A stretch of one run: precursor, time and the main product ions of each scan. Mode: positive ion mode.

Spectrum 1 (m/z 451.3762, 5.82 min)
      m/e Rel. Int.
  451.374       100
  257.230        14
  207.102        12
  237.142        12
  316.116        12
  135.116        12
  417.371        11
  449.204        11
  184.131        11
  405.269        11
  151.109        10
  407.013        10
  449.270        10
  407.388        10

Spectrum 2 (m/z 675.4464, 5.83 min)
      m/e Rel. Int.
  639.462       100
  361.231        28
  640.462        24
  641.458        23
  511.359        19
  615.398        19
  641.427        18
  642.194        17
  549.053        17
  642.472        16
  633.376        15
  145.104        14
   83.051        13
  463.378        13

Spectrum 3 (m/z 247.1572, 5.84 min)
      m/e Rel. Int.
  124.086       100
  165.117        12
  239.117         7
  125.089         6
  166.982         5
  202.057         5

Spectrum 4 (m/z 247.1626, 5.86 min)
      m/e Rel. Int.
  124.086       100
   80.945        13
  203.133        13
  173.107         9
  125.084         7
  206.136         6

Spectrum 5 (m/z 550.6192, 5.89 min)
      m/e Rel. Int.
  515.456       100
  229.191        92
  531.438        78
  233.112        74
  516.452        71
  257.080        66
  547.443        64
  272.825        60
  401.343        60
  377.339        57
  479.439        51
  435.379        47
   99.081        45
  499.440        44

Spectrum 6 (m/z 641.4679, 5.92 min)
      m/e Rel. Int.
  641.475       100
  361.230        50
  359.218        16
  639.459        15
  190.901         9
  419.351         9
  158.976         8
  190.170         8
  638.484         8
  284.818         8
  239.040         8
  286.056         8
  639.635         8
  344.824         7

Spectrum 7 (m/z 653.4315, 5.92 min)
      m/e Rel. Int.
  391.198       100
  653.423        64
  393.188        60
  392.205        48
  371.170        34
  281.246        30
  389.180        29
  651.419        29
  397.221        23
  394.187        18
  373.172        17
  582.259        15
  609.386        14
  352.147        14

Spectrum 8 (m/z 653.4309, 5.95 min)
      m/e Rel. Int.
  391.198       100
  373.193        54
  653.436        40
  392.203        33
  371.172        22
  393.191        22
  281.244        17
  619.430        17
  651.400        12
  374.160        10
  282.249        10
  372.176         9
  389.176         9
  308.260         9

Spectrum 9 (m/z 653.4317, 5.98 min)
      m/e Rel. Int.
  391.198       100
  393.190        49
  653.430        48
  373.184        29
  374.193        21
  389.180        20
  392.199        19
   97.098        18
  621.423        12
  337.161        11
  617.407        11
  371.177        10
  275.057        10
  569.248        10

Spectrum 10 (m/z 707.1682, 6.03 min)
      m/e Rel. Int.
  707.171       100
  373.101         6
  371.098         5
  430.089         4
  298.082         4
  297.079         3
  447.115         3
  545.358         3
  356.070         3
  645.444         3
  223.047         3
  457.096         3
  391.144         3
  359.065         3

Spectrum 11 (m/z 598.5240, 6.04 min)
      m/e Rel. Int.
  561.496       100
  580.493        57
  301.211        54
  579.501        49
  171.099        46
  407.387        46
  596.589        45
  299.259        40
  595.430        40
  435.343        39
  281.254        39
  319.223        38
  125.096        35
  273.188        32

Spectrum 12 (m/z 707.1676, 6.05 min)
      m/e Rel. Int.
  707.171       100
  373.091         7
  225.062         4
  357.072         4
  431.084         3
  297.084         3
  371.102         3
  445.118         2
  447.119         2
  283.052         2
  375.088         2
  430.086         2
  241.016         2
  372.095         2

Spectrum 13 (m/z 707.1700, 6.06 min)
      m/e Rel. Int.
  707.169       100
  373.107         6
  431.090         6
  356.073         5
  372.096         4
  298.080         4
  299.078         3
  355.070         3
  430.087         3
  447.128         3
  541.402         2
  357.081         2
  643.418         2
  374.108         2

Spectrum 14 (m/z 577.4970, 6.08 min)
      m/e Rel. Int.
  575.466       100
  559.475        90
  557.458        43
  560.473        42
  577.498        40
  391.356        28
  574.466        28
  561.495        26
  544.478        23
  541.467        21
  523.457        21
  575.403        20
  419.392        19
  267.237        18

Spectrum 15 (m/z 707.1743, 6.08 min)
      m/e Rel. Int.
  707.165       100
  644.364         8
  225.059         8
  676.423         8
  643.426         7
  357.065         5
  301.067         5
  477.412         5
  705.153         5
  230.054         5
  371.094         5
  373.096         5
  415.030         4
  398.165         4

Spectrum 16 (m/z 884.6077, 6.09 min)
      m/e Rel. Int.
  884.615       100
  806.316        12
  580.274        12
  513.775        11
  379.025        11
  690.811        11
  265.171        10
  706.434        10
  409.040         9
  655.042         9
  582.625         9
  437.197         9
  337.172         8
  746.392         8

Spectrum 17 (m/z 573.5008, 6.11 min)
      m/e Rel. Int.
  573.498       100
  559.469        49
  571.354        22
  557.454        16
  263.249        14
  341.293        14
  512.464        14
  525.442        13
  145.106        13
  257.050        13
  571.199        13
   85.063        12
  270.981        12
  154.965        11

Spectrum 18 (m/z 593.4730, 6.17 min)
      m/e Rel. Int.
  593.474       100
  591.460        67
  310.311        52
  309.320        21
  317.275        17
  339.239        17
  299.252        17
  579.505        15
  157.080        14
  165.088        14
  546.519        13
  556.378        12
  327.343        12
  258.815        11

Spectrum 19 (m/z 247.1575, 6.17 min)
      m/e Rel. Int.
  124.086       100
  165.119        15
  148.088         9
  200.012         7
  125.089         6
  206.144         6
  222.858         6
  189.109         6
  217.885         4

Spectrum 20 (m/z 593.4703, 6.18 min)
      m/e Rel. Int.
  593.472       100
  339.245        47
  310.312        46
  591.458        44
  328.342        20
  314.181        17
  337.226        17
  221.226        16
  300.260        14
  299.275        14
  277.219        13
  309.326        13
  310.247        12
  263.241        11

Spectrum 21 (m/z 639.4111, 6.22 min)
      m/e Rel. Int.
  603.437       100
  604.436        22
  601.425        15
  267.135        12
  605.439        12
  325.211        10
  284.813        10
  361.142        10
  247.250        10
  441.289         9
  569.286         9
  507.679         8
  233.927         8
  514.773         8

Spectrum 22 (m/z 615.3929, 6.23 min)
      m/e Rel. Int.
  337.172       100
  339.251        45
  279.228        45
  338.171        33
  339.168        32
  606.411        27
  612.284        27
  170.820        25
  187.988        25
  612.419        24
  613.354        23
  458.314        20
  191.137        19
  337.228        19

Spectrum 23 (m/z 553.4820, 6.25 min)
      m/e Rel. Int.
  550.628       100
  551.638        49
  518.464        23
  489.468        17
  517.470        17
  551.513        13
  298.343        11
  372.165        10
  551.409        10
  490.487         9
  123.118         9
  516.775         7
  299.302         6
  536.484         6

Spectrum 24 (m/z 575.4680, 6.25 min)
      m/e Rel. Int.
  575.462       100
  573.455        14
  301.221        13
  435.360        13
  279.237        12
  560.489        12
  478.704        12
  264.258        12
  203.141        11
  361.797        11
  573.494        11
  281.248        11
  282.281        11
  394.114        10

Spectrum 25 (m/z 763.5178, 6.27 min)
      m/e Rel. Int.
  101.071       100
  647.453        13
  102.070        12
  321.242        11
  141.091         9
  744.035         9
  101.013         8
  340.233         8
  719.279         8
  574.428         8
  725.900         8
  648.404         8
  265.950         7
  426.719         7

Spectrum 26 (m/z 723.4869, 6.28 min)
      m/e Rel. Int.
  685.438       100
  686.437        30
  663.451        10
  687.443         7
  495.260         6
  664.459         5

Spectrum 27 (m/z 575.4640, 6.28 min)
      m/e Rel. Int.
  575.465       100
  559.476        42
  561.486        19
  543.472        17
  531.474        15
  129.093        15
  573.505        14
  136.051        14
  458.706        14
  562.312        14
  195.972        12
  223.203        12
  554.436        11
  385.335        11

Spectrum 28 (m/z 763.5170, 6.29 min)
      m/e Rel. Int.
  101.070       100
  625.423        14
  358.765        10
  599.460         9
  693.402         9
  225.046         8
  561.542         8
  667.817         8
  102.065         8
  230.060         7
  525.022         7
  536.828         7
  563.458         7
  589.372         7

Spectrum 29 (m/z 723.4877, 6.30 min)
      m/e Rel. Int.
  685.437       100
  686.435        50
  551.329        12
  663.459        12
  664.459        10
  687.438         6
  495.275         6

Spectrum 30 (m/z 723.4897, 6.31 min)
      m/e Rel. Int.
  685.438       100
  686.439        29
  663.440        11
  607.391        11
  664.469         8
  687.443         7
  495.261         6
  551.330         6

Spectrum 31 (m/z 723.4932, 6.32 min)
      m/e Rel. Int.
  685.437       100
  686.436        53
  663.456        17
  664.451         8
  607.391         7
  687.446         5
  685.351         4
  551.321         4
  552.334         4

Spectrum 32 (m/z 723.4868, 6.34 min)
      m/e Rel. Int.
  685.437       100
  686.441        28
  663.453        14
  687.439         8
  607.391         8
  665.459         6
  551.324         6
  664.454         5

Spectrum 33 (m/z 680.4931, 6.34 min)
      m/e Rel. Int.
  663.448       100
  607.383        45
  551.322        39
  625.413        33
  432.697        30
  639.462        28
  665.467        27
  109.102        26
  187.006        25
  664.448        25
  195.121        24
  328.884        24
  619.412        24
  211.101        23

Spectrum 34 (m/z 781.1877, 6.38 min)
      m/e Rel. Int.
  781.190       100
  371.099        15
  447.121        12
  373.101        12
  446.131        11
  355.073        11
  301.059         9
  552.857         7
  214.143         7
  563.979         6
  616.992         6
  445.108         6
  324.985         6
  433.109         6

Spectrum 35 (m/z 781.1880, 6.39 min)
      m/e Rel. Int.
  781.189       100
  355.070        11
  371.097        10
  356.073         9
  373.103         7
  445.123         7
  372.109         6
  505.103         5
  223.068         5
  297.087         4
  357.054         4
  299.068         4
  779.211         4
  373.069         4

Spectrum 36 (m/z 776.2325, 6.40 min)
      m/e Rel. Int.
  371.099       100
  355.070        76
  373.104        47
  445.110        38
  429.086        37
  223.063        36
  372.101        32
  359.028        27
  357.061        26
  267.000        25
  356.076        19
  281.051        19
  519.136        18
  297.081        18

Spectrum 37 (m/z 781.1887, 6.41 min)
      m/e Rel. Int.
  781.190       100
  372.101        12
  371.106        11
  357.063         9
  431.094         9
  373.097         8
  446.124         7
  447.116         6
  356.063         5
  224.067         5
  778.255         4
  667.002         4
  300.066         3
  429.092         3

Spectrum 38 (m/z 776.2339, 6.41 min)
      m/e Rel. Int.
  355.070       100
  371.102        80
  299.059        40
  519.140        33
  223.062        32
  372.103        31
  373.090        31
  285.011        30
  429.092        30
  297.081        29
  266.996        28
  357.062        28
  446.120        27
  281.050        25

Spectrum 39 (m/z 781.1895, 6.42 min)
      m/e Rel. Int.
  781.187       100
  372.100        17
  373.108        17
  371.090        15
  356.078        10
  225.033         8
  281.048         8
  358.073         8
  770.115         8
  504.197         8
  300.064         7
  745.227         7
  307.079         7
  346.109         7

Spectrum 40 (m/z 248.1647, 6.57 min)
      m/e Rel. Int.
  124.084       100
   80.947        35
  125.089        29
  165.113        18
  148.084        14
  206.149        13
  231.126         9
  149.095         9
  191.965         8
   90.978         7
  248.165         7
  245.005         6
  175.904         5

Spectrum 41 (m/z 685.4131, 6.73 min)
      m/e Rel. Int.
  342.785       100
  269.144        98
  392.146        95
  345.868        91
  397.732        86
  632.976        79
  683.465        72
  402.003        70
  645.443        70
  295.009        67
  534.982        67
  636.938        67
  678.308        67
  107.967        65

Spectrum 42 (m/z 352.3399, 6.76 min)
      m/e Rel. Int.
  329.321       100
  352.340        39
  330.325        21
  145.106        14
  101.077        13
  216.923        11
  309.296         9
   91.056         8
  184.172         7
   75.026         6
  127.093         6
  119.091         6
  184.891         6
  337.300         6

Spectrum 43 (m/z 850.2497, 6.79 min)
      m/e Rel. Int.
  355.066       100
  371.101        71
  356.074        50
  297.081        49
  373.097        37
  445.119        28
  266.998        24
  299.066        22
  372.101        20
  342.022        20
  285.008        18
  431.081        16
  281.054        15
  341.022        15

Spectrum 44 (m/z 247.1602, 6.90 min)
      m/e Rel. Int.
  124.087       100
  206.141        13
  125.089        12
  148.087         8
  165.105         6
  207.140         5
  181.976         4

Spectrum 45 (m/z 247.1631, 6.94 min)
      m/e Rel. Int.
  124.086       100
  247.167        12
  125.093        12
  235.894        10
  137.023         5
  139.108         5
  191.035         5
  164.115         5
  201.190         5
   81.052         4
   80.925         4
  205.978         4

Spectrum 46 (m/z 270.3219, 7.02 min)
      m/e Rel. Int.
  240.850       100
  227.094        79
  135.000        76
  213.006        73
  242.244        67
  131.976        58

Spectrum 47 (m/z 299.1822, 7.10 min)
      m/e Rel. Int.
  299.183       100
   90.977        31
  184.889        17
   89.057        12
   80.945        11
  137.095        10
  165.131         7
  206.009         6

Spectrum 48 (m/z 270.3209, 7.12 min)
      m/e Rel. Int.
  186.220       100
  232.988        72

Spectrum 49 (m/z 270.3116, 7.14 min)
      m/e Rel. Int.
  184.886       100
  125.985        80
  186.223        68
  181.090        50

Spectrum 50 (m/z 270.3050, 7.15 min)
      m/e Rel. Int.
  268.261       100
  203.052        87
  187.990        74
  187.220        68

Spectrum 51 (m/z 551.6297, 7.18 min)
      m/e Rel. Int.
  551.634       100
  142.936        30
  306.137        14
  511.278        12
  298.346        11
  235.094         9
  399.825         9
  175.007         8
  217.918         8
  311.937         8
  184.879         7
  216.999         7
  502.789         7
  549.343         7

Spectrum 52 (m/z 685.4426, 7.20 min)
      m/e Rel. Int.
  685.439       100
  216.928        17
  399.771         8
  415.237         7
  286.900         7
  683.353         7
  103.013         7
  109.106         7
  158.963         6
  247.982         6
  425.698         6
  449.809         6
  507.111         6
  528.823         6

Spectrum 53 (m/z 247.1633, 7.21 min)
      m/e Rel. Int.
  124.085       100
  206.141        14
  247.165        14
  125.086         7
  117.953         5
  190.121         5
  126.073         4

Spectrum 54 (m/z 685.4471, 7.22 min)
      m/e Rel. Int.
  226.948       100
  683.634        77
  352.951        65
  344.764        60
  261.000        57
  278.343        57
  350.823        57
  550.020        55
  511.271        54
  302.966        51
  405.195        51
  494.733        51
  286.842        49
  682.314        49

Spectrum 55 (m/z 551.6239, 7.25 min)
      m/e Rel. Int.
  142.941       100
  298.342        34
  218.923        33
  380.910        30
  511.300        22
  549.499        20
  157.004        19
  132.990        18
   80.947        16
   82.943        16
  309.342        16
  387.182        16
  226.950        16
  143.017        15

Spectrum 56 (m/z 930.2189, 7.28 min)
      m/e Rel. Int.
  930.227       100
  216.926        26
  355.068        24
  372.104        24
  218.917        19
  708.594        17
  268.851        15
  428.693        15
  373.099        14
  396.908        14
  578.133        14
  302.121        14
  478.835        14
  422.971        13

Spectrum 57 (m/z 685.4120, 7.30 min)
      m/e Rel. Int.
  511.290       100
  378.979        67
  572.096        59
  153.164        54
  233.903        54
  283.127        54
  244.939        49
  414.282        49
  189.160        48
  230.994        48
  216.922        46
  354.900        46
  514.832        46
  533.942        46

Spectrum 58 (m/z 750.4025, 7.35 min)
      m/e Rel. Int.
  709.374       100
  711.379        89
  710.388        61
  712.384        21
  226.955        20
  445.243        18
  487.170        17
  206.888        17
  216.924        14
  694.344        14
  219.092        13
  369.204        13
  693.386        13
  488.896        12

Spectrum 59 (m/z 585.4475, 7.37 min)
      m/e Rel. Int.
  585.453       100
  216.918        27
  244.840        25
  144.934        22
  575.421        22
  401.747        20
   80.947        19
  178.978        19
  198.865        19
  296.858        18
  446.956        17
  164.904        17
  464.894        17
  158.965        16

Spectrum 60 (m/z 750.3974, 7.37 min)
      m/e Rel. Int.
  709.379       100
  711.382        74
  710.383        66
  226.950        22
  596.308        14
  476.335        13
  693.351        13
  489.178        12
  713.373        11
  107.967        10
  204.067        10
  149.092        10
  507.197        10
  258.810         9

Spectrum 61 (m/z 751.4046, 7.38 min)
      m/e Rel. Int.
  709.382       100
  710.386        64
  711.375        54
  712.377        32
  693.355        10
  505.184        10
  132.988         9
  278.832         9
  191.138         9
  379.114         9
  711.484         9
  748.879         9
  256.827         8
  616.808         8

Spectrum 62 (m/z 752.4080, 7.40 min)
      m/e Rel. Int.
  709.383       100
  711.378        76
  693.358        31
  712.375        27
  710.384        22
  465.794        14
  299.016        12
  581.265        12
  694.358        12
  709.292        11
  249.162        11
  566.373        11
  521.225        10
  713.395        10

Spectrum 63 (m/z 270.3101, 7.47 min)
      m/e Rel. Int.
  148.087       100
  221.023        97
  146.094        95
  186.225        85
  213.107        85
  254.244        80
  124.093        75
  158.192        70
  166.169        65
  230.145        57

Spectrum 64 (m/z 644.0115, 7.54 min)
      m/e Rel. Int.
  644.008       100
  571.219        22
  406.883        12
  571.723        12
   98.078        12
  188.927        12
  559.009        11
  129.100        11
  589.523        11
  140.916        10
  410.817        10
  506.206         9
  512.809         9
  286.878         8

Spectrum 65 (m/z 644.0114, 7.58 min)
      m/e Rel. Int.
  644.010       100
  540.947        13
  312.742        11
  506.739        11
  619.689        10
  150.937        10
  136.919         9
  312.768         9
  378.859         9
  250.933         8
  577.979         8
  587.680         8
  253.847         7
  508.716         7

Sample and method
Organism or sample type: Homo sapiens
Acquired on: maXis
Study: DrugMetabolism
Keywords: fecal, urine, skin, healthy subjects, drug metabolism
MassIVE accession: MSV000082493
